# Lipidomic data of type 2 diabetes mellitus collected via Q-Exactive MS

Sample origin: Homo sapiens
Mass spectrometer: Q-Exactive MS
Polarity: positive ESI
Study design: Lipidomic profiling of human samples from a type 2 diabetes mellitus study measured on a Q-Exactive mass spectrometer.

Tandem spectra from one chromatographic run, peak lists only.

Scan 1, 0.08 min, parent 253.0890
m/z                 relative abundance
59.0612             1000
108.9268            257
116.9682            450
126.9373            58
132.9632            65
168.9841            188
195.0360            447

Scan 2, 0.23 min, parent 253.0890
m/z                 relative abundance
59.0612             1000
98.9846             23
108.9268            286
116.9682            516
126.9373            66
132.9627            104
168.9841            179
195.0361            484

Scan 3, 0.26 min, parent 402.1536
m/z                 relative abundance
70.0533             142
83.0609             148
92.0221             115
200.0677            65
212.0676            73
216.0633            61
241.0946            187
374.1471            1000
375.1494            69
402.1533            220

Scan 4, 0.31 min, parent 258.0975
m/z                 relative abundance
93.0578             21
105.0760            23
106.0654            156
217.0178            1000
242.2208            23
258.0972            614

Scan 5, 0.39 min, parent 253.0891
m/z                 relative abundance
59.0612             1000
108.9268            287
116.9681            443
126.9371            55
132.9630            79
168.9839            177
195.0359            391
211.0309            44

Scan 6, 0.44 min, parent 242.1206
m/z                 relative abundance
70.0763             21
92.0208             32
98.9758             135
106.0655            306
121.1426            25
126.8833            20
196.2469            21
198.0957            22
214.0891            30
242.1204            1000

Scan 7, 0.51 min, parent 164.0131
m/z                 relative abundance
62.9297             215
77.9826             38
103.9555            44
121.9663            1000
122.9973            42
130.0648            34
132.0805            131
140.9908            165
141.0080            40
142.0349            42

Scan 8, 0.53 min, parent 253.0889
m/z                 relative abundance
59.0612             1000
108.9269            241
116.9682            427
126.9371            51
132.9629            83
150.9557            34
168.9840            138
195.0362            393

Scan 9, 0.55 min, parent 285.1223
m/z                 relative abundance
51.9381             93
74.9604             127
92.0186             137
92.0237             152
116.1058            154
116.9685            1000
193.0033            236

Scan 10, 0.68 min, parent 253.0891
m/z                 relative abundance
59.0612             1000
92.0201             25
108.9268            258
116.9682            460
126.9372            49
132.9629            85
168.9840            168
193.0034            22
195.0359            514

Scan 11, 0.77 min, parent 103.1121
m/z                 relative abundance
53.0031             310
58.0659             233
60.0452             162
60.0816             119
61.0292             1000
62.9295             49
72.0816             79
74.0971             455
84.0812             37
86.0604             42

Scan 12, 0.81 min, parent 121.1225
m/z                 relative abundance
53.0029             665
59.0499             227
60.0451             774
60.0532             328
61.0292             235
62.9297             751
65.0247             133
65.0394             261
93.0451             1000

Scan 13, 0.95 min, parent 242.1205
m/z                 relative abundance
58.0659             22
98.9756             105
106.0655            352
116.9860            23
242.1201            1000

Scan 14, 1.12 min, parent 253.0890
m/z                 relative abundance
59.0612             1000
92.0213             49
108.9268            253
116.9681            449
126.9372            20
132.9629            87
168.9839            156
195.0360            400

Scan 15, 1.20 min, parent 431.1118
m/z                 relative abundance
89.0601             41
90.9774             60
92.1189             43
116.9681            1000
133.8654            37
134.9790            80
185.0164            41
195.0359            604
226.9509            45
237.0827            690

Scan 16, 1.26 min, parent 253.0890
m/z                 relative abundance
59.0612             1000
108.9268            333
116.9682            452
126.9370            24
132.9626            118
150.9553            23
168.9838            239
193.0036            23
195.0359            469

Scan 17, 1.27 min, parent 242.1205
m/z                 relative abundance
92.0181             24
92.0233             100
98.9760             172
106.0654            270
116.9860            130
134.9963            27
169.8741            23
212.9263            29
214.0882            41
242.1201            1000

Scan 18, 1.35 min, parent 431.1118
m/z                 relative abundance
80.0111             41
80.9484             52
90.9770             76
92.0232             98
116.9682            1000
119.0221            41
195.0362            927
237.0830            870
265.8431            45
268.2587            47

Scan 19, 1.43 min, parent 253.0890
m/z                 relative abundance
59.0612             1000
98.9846             31
108.9268            366
116.9682            567
126.9370            42
132.9628            144
150.9558            37
168.9837            308
193.0023            29
195.0358            483

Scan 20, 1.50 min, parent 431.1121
m/z                 relative abundance
92.0228             104
98.0868             23
116.9681            1000
134.9786            53
195.0363            940
211.9420            24
237.0827            734
238.0872            26
386.7955            26

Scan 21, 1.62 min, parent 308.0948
m/z                 relative abundance
114.0664            206
116.9682            627
134.9785            25
152.9892            22
195.0360            1000
198.0319            26

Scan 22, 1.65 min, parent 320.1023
m/z                 relative abundance
58.0659             692
59.0612             151
60.0815             106
140.1432            304
183.0415            87
229.0020            61
247.0127            139
256.0966            31
263.7325            93
300.2774            1000

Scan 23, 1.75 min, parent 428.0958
m/z                 relative abundance
58.0659             135
59.0499             135
89.0602             133
133.0860            45
140.0681            73
140.1430            55
207.0915            87
283.0106            101
300.2778            116
315.0365            1000

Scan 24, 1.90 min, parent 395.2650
m/z                 relative abundance
57.0693             46
57.0723             36
234.1233            36
235.1078            30
275.1753            23
318.1810            502
319.1846            43
350.2070            1000
351.2104            83
395.2666            106

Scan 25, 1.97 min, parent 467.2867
m/z                 relative abundance
57.0707             455
89.0602             112
181.0605            56
250.1188            56
282.1446            1000
283.1485            69
366.2021            836
374.2431            150
450.2593            843
451.2623            90

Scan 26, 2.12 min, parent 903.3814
m/z                 relative abundance
89.0601             25
219.0389            23
283.0102            76
437.1931            130
438.1966            41
457.1503            32
487.1620            148
488.1652            142
489.1771            1000
490.1805            72

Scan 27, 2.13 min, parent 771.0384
m/z                 relative abundance
59.0499             93
89.0602             153
133.0858            50
376.2590            556
377.2621            1000
378.2648            617
379.2674            54
393.2861            54
394.2895            102
395.2917            71

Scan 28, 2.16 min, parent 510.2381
m/z                 relative abundance
89.0579             84
117.0075            155
175.0125            204
181.0231            90
331.1300            511
377.0911            165
387.1926            226
433.1537            375
465.1798            1000
510.2386            272

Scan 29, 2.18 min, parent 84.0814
m/z                 relative abundance
53.0031             1000
53.9983             56
54.0109             80
55.0185             73
55.0551             643
56.0584             81
67.9900             46
69.9769             46
84.0814             744

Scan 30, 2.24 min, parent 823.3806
m/z                 relative abundance
59.0500             49
89.0602             81
303.1211            23
409.1741            114
437.1930            1000
438.1967            100

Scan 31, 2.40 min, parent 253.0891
m/z                 relative abundance
59.0612             1000
108.9268            403
116.9681            546
126.9376            43
132.9631            113
168.9841            211
193.0025            42
195.0360            501
195.1017            365
237.1124            43

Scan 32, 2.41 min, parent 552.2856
m/z                 relative abundance
59.0612             558
175.0152            178
331.1303            402
377.0909            122
387.1930            170
395.1016            283
433.1537            157
451.1641            1000
493.2110            130
552.2840            173

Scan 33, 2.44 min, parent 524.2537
m/z                 relative abundance
83.0497             119
117.0102            87
165.0310            110
175.0153            158
331.1302            343
377.0911            116
387.1929            148
395.1016            239
433.1538            132
451.1642            1000

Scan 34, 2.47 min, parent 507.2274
m/z                 relative abundance
83.0497             173
117.0103            143
165.0310            247
175.0150            302
331.1299            469
377.0900            136
387.1922            171
395.1021            193
433.1538            127
451.1642            1000

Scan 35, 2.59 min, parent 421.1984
m/z                 relative abundance
85.0289             51
92.0233             13
140.0258            60
209.1296            13
302.1868            39
311.1144            12
349.0954            24
376.2587            246
405.1607            13
421.1983            1000

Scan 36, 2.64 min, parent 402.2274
m/z                 relative abundance
59.0612             273
60.0816             1000
70.0532             49
83.0610             45
99.0444             322
119.0493            178
133.0649            45
241.0942            55
249.1116            98
374.1468            315

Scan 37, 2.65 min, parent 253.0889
m/z                 relative abundance
57.0707             20
59.0612             1000
92.0223             31
108.9268            224
116.9682            468
126.9374            21
132.9627            71
168.9838            181
195.0359            488

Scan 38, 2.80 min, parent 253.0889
m/z                 relative abundance
59.0612             1000
92.0197             30
108.9270            180
116.9682            385
126.9370            34
132.9629            69
168.9838            140
195.0361            423

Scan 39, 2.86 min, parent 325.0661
m/z                 relative abundance
154.0230            373
157.0226            359
184.0523            125
185.0176            297
186.0492            908
187.0527            147
212.0471            132
214.0440            1000
215.0474            195
325.0661            223

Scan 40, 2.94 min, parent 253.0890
m/z                 relative abundance
59.0612             1000
69.0705             27
92.0194             29
108.9268            326
116.9682            480
126.9373            53
132.9632            107
168.9839            190
195.0360            402
221.1178            29

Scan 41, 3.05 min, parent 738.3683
m/z                 relative abundance
60.0816             29
86.0970             139
89.0602             24
104.1074            34
124.9999            75
184.0732            1000
185.0772            20
544.3399            239
545.3438            26

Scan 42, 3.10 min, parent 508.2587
m/z                 relative abundance
59.0612             1000
60.0816             156
83.0497             192
97.0054             72
117.0101            367
147.0202            97
165.0312            128
198.0891            58
243.0179            248
449.1845            381

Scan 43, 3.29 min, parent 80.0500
m/z                 relative abundance
53.0031             777
53.0394             42
53.9983             53
54.0108             50
55.0187             89
61.0291             25
67.9900             58
77.0391             44
80.0501             1000

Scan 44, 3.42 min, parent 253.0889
m/z                 relative abundance
59.0612             1000
92.0224             22
108.9269            297
116.9681            534
126.9373            55
132.9630            99
150.9554            26
168.9837            164
195.0361            495
211.0317            26

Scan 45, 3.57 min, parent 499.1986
m/z                 relative abundance
59.0612             172
86.0970             207
87.1002             70
124.9998            104
184.0733            1000
185.0768            441
186.0777            362
250.9841            130
457.1518            122
499.1983            317

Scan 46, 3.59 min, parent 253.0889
m/z                 relative abundance
59.0612             1000
92.0221             94
95.0860             34
108.9269            330
116.9681            496
126.9374            28
132.9628            118
168.9841            211
193.0031            39
195.0360            459

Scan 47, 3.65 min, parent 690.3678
m/z                 relative abundance
60.0815             24
86.0969             132
124.9998            61
184.0731            1000
496.3393            252
497.3428            20

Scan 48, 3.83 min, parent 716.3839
m/z                 relative abundance
60.0816             23
86.0970             123
125.0000            68
184.0732            1000
522.3553            256
523.3593            32

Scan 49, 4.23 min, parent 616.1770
m/z                 relative abundance
61.9075             21
89.0602             14
92.0188             13
92.0243             14
497.1433            23
498.1498            300
499.1539            31
557.1635            479
558.1638            55
616.1760            1000

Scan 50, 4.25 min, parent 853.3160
m/z                 relative abundance
217.0179            1000
498.1531            71
557.1628            161
558.1651            134
614.1580            71
616.1765            387
617.1795            301
618.1794            49
659.2868            352
660.2859            48

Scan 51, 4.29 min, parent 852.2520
m/z                 relative abundance
92.0183             21
92.0240             30
184.0734            20
217.0179            38
498.1500            131
557.1636            410
558.1666            62
616.1765            1000
617.1817            84
852.2458            53

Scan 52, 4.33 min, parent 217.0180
m/z                 relative abundance
80.9485             118
84.8907             26
86.8803             32
92.0229             130
98.0968             46
116.9683            34
130.0317            40
156.1378            73
217.0181            1000

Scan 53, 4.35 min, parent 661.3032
m/z                 relative abundance
86.0970             38
92.0223             12
116.9682            15
125.0002            19
181.0260            44
184.0733            229
195.0355            21
409.1743            36
455.1324            18
661.3026            1000

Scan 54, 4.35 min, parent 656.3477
m/z                 relative abundance
83.0497             255
117.0102            250
175.0154            384
181.0259            236
331.1302            677
377.0910            241
387.1928            278
433.1537            521
639.3206            1000
640.3240            157

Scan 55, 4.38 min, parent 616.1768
m/z                 relative abundance
61.9046             10
61.9077             25
92.0228             42
195.0367            10
497.1470            11
498.1497            289
499.1527            32
557.1633            489
558.1635            56
616.1765            1000

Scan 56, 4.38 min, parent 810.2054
m/z                 relative abundance
184.0732            22
498.1500            120
557.1634            399
558.1663            65
615.1782            25
616.1763            1000
617.1793            156
810.2069            52

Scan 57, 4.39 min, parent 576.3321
m/z                 relative abundance
69.0343             37
83.0496             27
119.0857            1000
120.0890            50
133.0649            135
135.0804            30
263.1280            61
397.2028            30
411.1800            27
531.2741            142

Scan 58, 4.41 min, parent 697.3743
m/z                 relative abundance
59.0612             1000
60.0816             93
117.0105            34
175.0157            49
331.1308            99
377.0930            33
387.1918            41
433.1544            80
639.3213            117
697.3735            184

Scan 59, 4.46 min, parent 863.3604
m/z                 relative abundance
116.9681            675
184.0733            101
195.0360            1000
669.3290            26

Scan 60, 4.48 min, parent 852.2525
m/z                 relative abundance
184.0736            63
498.1507            154
557.1625            453
558.1627            52
616.1764            1000
617.1790            124
852.2458            69

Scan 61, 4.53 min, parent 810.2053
m/z                 relative abundance
92.0207             23
184.0730            42
498.1483            124
557.1633            402
558.1664            55
616.1760            1000
617.1785            145
810.2047            49

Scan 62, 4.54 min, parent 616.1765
m/z                 relative abundance
184.0733            15
195.0355            42
422.2636            20
497.1462            18
498.1492            268
498.9993            15
499.1536            49
557.1635            472
558.1650            54
616.1762            1000

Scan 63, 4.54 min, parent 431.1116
m/z                 relative abundance
59.0612             59
60.0815             57
85.0652             42
95.0857             34
116.9681            1000
134.9787            90
152.9887            53
195.0359            940
237.0827            743
394.2936            39

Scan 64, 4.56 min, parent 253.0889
m/z                 relative abundance
59.0612             1000
92.0231             46
108.9269            303
116.9681            490
126.9372            51
132.9629            91
150.9559            36
168.9839            203
195.0361            458

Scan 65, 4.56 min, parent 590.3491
m/z                 relative abundance
59.0612             413
60.0816             148
92.0228             24
119.0856            1000
133.0646            108
135.0806            45
263.1271            65
397.2006            25
489.2369            25
531.2737            130

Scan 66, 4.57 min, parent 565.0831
m/z                 relative abundance
89.0602             93
116.9682            545
118.9837            40
133.0854            38
195.0360            1000
268.9489            58
310.9966            68
329.0066            67
371.0539            672
372.0573            37

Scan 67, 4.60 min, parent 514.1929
m/z                 relative abundance
57.0706             52
125.0151            116
152.0261            277
179.1541            422
198.0315            162
207.1491            610
262.0449            1000
306.0354            57
308.0508            71
514.1937            68

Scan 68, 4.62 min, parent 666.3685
m/z                 relative abundance
69.0353             42
83.0497             111
92.0202             30
147.1166            52
184.0732            122
433.1540            182
565.2499            117
621.3102            1000
622.3120            141
666.3617            30

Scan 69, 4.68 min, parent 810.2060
m/z                 relative abundance
133.0649            25
177.0903            33
184.0733            128
498.1502            140
557.1631            416
558.1675            69
615.1677            24
616.1766            1000
617.1794            165
810.2011            49

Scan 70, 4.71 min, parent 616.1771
m/z                 relative abundance
86.0968             84
146.9817            241
159.0277            132
217.0189            68
421.2535            29
498.1477            203
547.3596            160
557.1635            448
558.1618            34
616.1760            1000

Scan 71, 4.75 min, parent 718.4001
m/z                 relative abundance
60.0815             26
86.0970             126
124.9999            66
184.0732            1000
185.0766            22
524.3713            234
525.3741            29

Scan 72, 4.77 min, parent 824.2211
m/z                 relative abundance
70.0222             43
184.0731            81
498.1504            145
499.1519            32
557.1632            201
571.1802            162
572.1812            30
630.1919            1000
631.1949            148
824.2192            55

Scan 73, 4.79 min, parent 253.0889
m/z                 relative abundance
59.0612             1000
95.0861             61
108.9268            405
116.9681            545
126.9368            60
132.9630            127
150.9552            58
168.9837            271
193.0025            50
195.0359            526

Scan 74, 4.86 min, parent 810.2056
m/z                 relative abundance
86.0968             76
125.0000            43
184.0733            421
185.0769            25
498.1509            118
557.1632            385
558.1639            61
616.1762            1000
617.1771            167
810.1987            64

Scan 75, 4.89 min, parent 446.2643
m/z                 relative abundance
69.0706             9
92.0193             27
92.0255             10
149.0233            50
170.0421            93
378.2601            58
392.2765            10
410.2876            341
411.2891            37
446.2641            1000

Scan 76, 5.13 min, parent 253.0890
m/z                 relative abundance
59.0612             1000
92.0236             74
108.9268            248
116.9682            582
126.9369            43
132.9629            52
150.9555            53
168.9841            169
195.0361            379
225.1009            27

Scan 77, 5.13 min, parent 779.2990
m/z                 relative abundance
116.9682            194
195.0360            230
271.1438            54
298.3470            44
299.1389            1000
300.1414            84
463.1583            40
475.1577            24

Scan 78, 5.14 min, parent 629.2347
m/z                 relative abundance
73.0290             69
89.0599             25
226.0852            28
299.1105            33
331.1025            1000
331.1326            25
332.1051            26
343.0994            318
557.1609            24
629.2361            347

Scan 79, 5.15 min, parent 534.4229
m/z                 relative abundance
116.9682            965
134.9786            102
152.9892            46
195.0360            1000
237.0827            933
238.0862            36
298.3465            411
299.3510            49

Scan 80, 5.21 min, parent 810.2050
m/z                 relative abundance
86.0968             32
92.0202             129
184.0732            253
252.1053            21
260.2953            23
430.2988            22
498.1507            121
557.1636            342
616.1766            1000
617.1781            141

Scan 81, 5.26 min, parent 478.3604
m/z                 relative abundance
59.0611             49
60.0816             31
88.0762             27
116.9682            601
134.9785            24
195.0361            1000
196.0396            22
284.3308            205

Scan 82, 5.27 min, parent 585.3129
m/z                 relative abundance
92.0215             25
116.9682            674
134.9788            24
152.9890            24
195.0361            1000
196.0398            24
271.1446            63
299.1389            997
300.1422            91

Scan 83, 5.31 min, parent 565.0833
m/z                 relative abundance
89.0602             80
116.9682            587
118.9839            34
133.0856            40
195.0360            1000
268.9495            60
310.9965            56
329.0078            77
353.0429            35
371.0540            741

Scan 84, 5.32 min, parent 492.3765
m/z                 relative abundance
71.0863             39
92.0204             50
100.1124            90
116.9682            72
149.0228            41
195.0362            114
298.3466            1000
299.3508            107

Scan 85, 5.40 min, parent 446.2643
m/z                 relative abundance
59.0612             419
60.0563             76
60.0816             977
61.0848             42
85.1016             40
92.0216             41
149.0232            208
410.2874            1000
411.2905            95
446.2641            940

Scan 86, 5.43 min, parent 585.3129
m/z                 relative abundance
116.9682            345
195.0360            540
240.1250            22
271.1444            45
299.1388            1000
300.1422            89

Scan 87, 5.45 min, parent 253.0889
m/z                 relative abundance
59.0612             1000
108.9268            210
116.9681            459
126.9370            43
132.9629            62
168.9838            150
193.0033            27
195.0361            442

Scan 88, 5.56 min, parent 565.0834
m/z                 relative abundance
89.0603             93
116.9682            640
118.9838            35
133.0857            39
159.0147            36
195.0361            1000
268.9491            62
310.9963            77
329.0069            76
371.0541            704

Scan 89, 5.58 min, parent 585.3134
m/z                 relative abundance
116.9682            701
134.9786            23
152.9894            21
195.0361            1000
299.1388            118

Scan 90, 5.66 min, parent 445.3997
m/z                 relative abundance
59.0612             1000
60.0563             84
60.0816             758
81.0706             23
137.0457            642
181.0095            97

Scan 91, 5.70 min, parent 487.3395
m/z                 relative abundance
59.0612             73
100.1126            81
189.0887            171
209.1149            118
245.1511            155
263.1612            94
301.2135            89
321.2397            1000
322.2436            72
487.3365            460

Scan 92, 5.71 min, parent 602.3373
m/z                 relative abundance
81.0191             404
94.0268             168
104.1074            76
150.0888            68
206.1514            81
217.0178            1000
221.1747            617
250.1773            551
266.1723            155
362.3037            105

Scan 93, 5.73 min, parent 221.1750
m/z                 relative abundance
81.0191             1000
90.9771             107
94.0268             719
98.9760             138
108.0422            154
118.9837            212
136.0730            114
161.0305            94
164.1052            100
178.1203            148

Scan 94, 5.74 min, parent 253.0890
m/z                 relative abundance
59.0612             1000
108.9269            45
116.9682            376
168.9844            25
195.0361            447

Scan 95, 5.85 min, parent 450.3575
m/z                 relative abundance
57.0705             21
59.0612             154
60.0816             1000
71.0863             62
73.0289             22
149.0232            210
167.0339            21

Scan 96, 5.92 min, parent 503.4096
m/z                 relative abundance
69.0707             167
81.0705             278
83.0861             198
92.0242             188
93.0703             182
95.0858             341
107.0857            101
109.1014            174
121.1011            190
503.4151            1000

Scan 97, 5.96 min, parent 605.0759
m/z                 relative abundance
92.0245             32
100.1123            31
116.9682            33
195.0355            72
217.0177            1000
368.4238            146
369.4293            37
411.0497            37
493.3605            77
549.3497            25

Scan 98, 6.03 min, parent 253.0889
m/z                 relative abundance
59.0612             1000
81.0705             21
108.9268            302
116.9681            476
126.9372            45
132.9628            71
168.9837            241
195.0361            453

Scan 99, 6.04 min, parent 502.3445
m/z                 relative abundance
57.0708             37
133.0648            47
177.0908            56
289.0985            163
345.1611            438
401.2236            1000
402.2262            80
457.2861            676
458.2900            67
502.3432            89

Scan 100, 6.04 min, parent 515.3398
m/z                 relative abundance
57.0707             35
59.0612             1000
60.0816             88
71.0863             31
289.1001            24
345.1612            79
401.2235            178
457.2858            141

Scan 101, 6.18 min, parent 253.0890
m/z                 relative abundance
59.0612             1000
92.0204             52
108.9268            360
116.9682            518
126.9371            53
132.9630            107
150.9561            24
168.9839            266
195.0360            458
211.0297            23

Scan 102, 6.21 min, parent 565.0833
m/z                 relative abundance
89.0602             81
116.9681            616
118.9839            41
133.0860            45
159.0146            35
195.0360            1000
268.9495            64
310.9953            51
329.0067            96
371.0540            624

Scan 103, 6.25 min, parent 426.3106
m/z                 relative abundance
92.0212             52
95.0858             25
376.3184            68
390.2829            30
390.3339            1000
391.3382            123
426.3099            453

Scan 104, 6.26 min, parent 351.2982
m/z                 relative abundance
83.0221             1000
109.0450            99
123.0241            119
138.0715            140
191.0979            134
212.0871            139
281.1325            152
291.2665            175
324.1501            996
351.2982            948

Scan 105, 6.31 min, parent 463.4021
m/z                 relative abundance
59.0612             707
60.0563             34
60.0816             1000
124.0874            34
127.0728            35
184.1084            34
319.2990            31
336.3260            102
368.3524            99
404.3274            64

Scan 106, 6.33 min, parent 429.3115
m/z                 relative abundance
165.0909            112
376.3182            82
377.3228            44
390.3339            1000
391.3373            537
392.3403            137
393.3433            29
429.3110            228

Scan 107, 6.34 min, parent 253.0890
m/z                 relative abundance
59.0612             1000
95.0861             22
108.9269            340
116.9682            597
126.9371            87
132.9629            126
168.9838            286
193.0037            48
195.0359            436
211.0311            45

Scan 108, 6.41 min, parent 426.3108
m/z                 relative abundance
376.3171            63
390.3340            1000
391.3370            108
426.3108            419

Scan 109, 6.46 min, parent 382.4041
m/z                 relative abundance
58.0659             1000
87.0444             28
92.0215             36
324.3622            869
325.3658            107
382.4021            955

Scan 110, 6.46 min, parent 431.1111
m/z                 relative abundance
60.0816             41
81.0704             33
90.9770             43
98.0967             35
116.9682            1000
134.9786            91
174.1485            100
195.0361            961
237.0826            896
413.3377            36

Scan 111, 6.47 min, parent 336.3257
m/z                 relative abundance
67.0549             340
69.0706             440
81.0706             509
83.0861             385
92.0227             329
95.0860             709
97.1016             396
109.1013            459
319.2995            432
336.3237            1000

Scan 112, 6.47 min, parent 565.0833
m/z                 relative abundance
89.0602             52
116.9681            602
118.9837            41
159.0145            32
184.8548            35
195.0359            1000
268.9490            70
310.9961            64
329.0067            85
371.0538            619

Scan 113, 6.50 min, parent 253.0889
m/z                 relative abundance
59.0612             1000
92.0211             40
108.9269            325
116.9682            540
126.9370            58
132.9628            102
150.9562            32
168.9839            235
195.0362            411
211.0311            31

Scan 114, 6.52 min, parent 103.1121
m/z                 relative abundance
53.0031             318
58.0659             214
59.0499             54
60.0452             169
60.0533             49
60.0816             219
61.0292             1000
72.0816             70
74.0971             399
84.0813             49

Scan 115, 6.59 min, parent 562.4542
m/z                 relative abundance
92.0221             52
116.9682            961
134.9784            78
152.9889            46
195.0360            1000
237.0828            941
237.1076            21
326.3777            366
327.3799            47
368.4247            91

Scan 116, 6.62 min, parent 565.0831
m/z                 relative abundance
89.0600             69
116.9681            656
118.9835            38
133.0859            39
195.0359            1000
196.0390            35
268.9496            59
310.9957            48
329.0070            98
371.0538            612

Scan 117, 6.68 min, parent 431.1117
m/z                 relative abundance
60.0816             81
92.0214             40
95.0856             28
98.0971             38
116.9681            1000
134.9787            95
174.1490            97
195.0361            721
237.0829            621
412.3385            31

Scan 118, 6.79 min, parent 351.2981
m/z                 relative abundance
62.9823             33
83.0222             1000
268.2984            38
281.1319            28
291.2654            198
310.3099            25
324.1500            111
351.2975            580
